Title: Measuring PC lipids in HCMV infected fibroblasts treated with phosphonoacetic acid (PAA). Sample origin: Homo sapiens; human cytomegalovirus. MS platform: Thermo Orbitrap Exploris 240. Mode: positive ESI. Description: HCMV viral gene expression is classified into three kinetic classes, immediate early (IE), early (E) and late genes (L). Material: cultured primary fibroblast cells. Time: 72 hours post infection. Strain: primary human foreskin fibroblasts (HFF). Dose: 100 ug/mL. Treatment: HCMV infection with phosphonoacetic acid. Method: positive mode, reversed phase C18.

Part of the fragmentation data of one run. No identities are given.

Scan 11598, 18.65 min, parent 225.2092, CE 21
	88.1121, 0.21
	100.1120, 0.93
	102.1277, 1.00
	167.0731, 0.08

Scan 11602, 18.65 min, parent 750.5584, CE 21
	88.1120, 1.00
	750.5582, 0.55

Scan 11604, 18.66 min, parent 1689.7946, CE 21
	269.5995, 0.87
	274.2962, 0.88
	297.8714, 0.89
	321.4737, 0.83
	322.0079, 0.96
	378.2622, 0.78
	734.5409, 0.96
	1312.4128, 0.87
	1643.2330, 1.00

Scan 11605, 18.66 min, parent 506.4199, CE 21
	102.1278, 0.85
	116.1069, 1.00
	249.1612, 0.81
	262.3033, 0.79
	286.0474, 0.79
	295.1037, 0.78

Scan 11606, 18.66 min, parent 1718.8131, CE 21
	158.3158, 0.99
	175.9446, 0.97
	312.3940, 1.00
	335.3112, 0.85
	345.9179, 0.91
	365.1602, 0.92

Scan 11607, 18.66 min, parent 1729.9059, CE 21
	166.0418, 0.69
	190.5119, 0.71
	203.7074, 0.76
	429.8607, 0.76
	480.1727, 0.87
	514.6644, 0.82
	935.2938, 1.00
	999.9559, 0.72

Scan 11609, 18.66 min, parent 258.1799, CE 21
	196.0056, 0.04
	258.1787, 1.00

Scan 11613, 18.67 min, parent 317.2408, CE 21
	93.0301, 0.08
	100.1315, 0.08
	102.1277, 1.00
	117.1523, 0.09
	176.9155, 0.07
	201.2527, 0.09
	272.9569, 0.08

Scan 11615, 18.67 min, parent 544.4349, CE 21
	74.0228, 0.66
	74.9450, 0.64
	82.9080, 0.64
	128.0518, 0.69
	227.0836, 1.00
	311.8245, 0.57
	418.9131, 0.74
	509.5027, 0.67

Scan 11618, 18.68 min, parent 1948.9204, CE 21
	173.3331, 0.81
	206.2829, 0.96
	220.7837, 0.83
	429.6783, 1.00
	926.8664, 0.94
	980.8624, 0.94
	1236.8134, 0.93
	1425.1162, 0.88
	1687.1483, 0.97
	1695.6372, 0.92

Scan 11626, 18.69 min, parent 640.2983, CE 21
	102.1278, 1.00
	103.1309, 0.31
	123.0523, 0.20
	203.0111, 0.16
	354.0303, 0.21
	460.2913, 0.17
	566.5711, 0.24

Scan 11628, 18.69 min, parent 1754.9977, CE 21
	185.9619, 0.82
	197.0567, 0.82
	394.8335, 0.77
	425.8571, 0.86
	495.1386, 0.86
	650.8981, 0.87
	679.5092, 1.00
	818.2317, 0.85
	1011.5402, 0.79
	1077.7448, 0.88
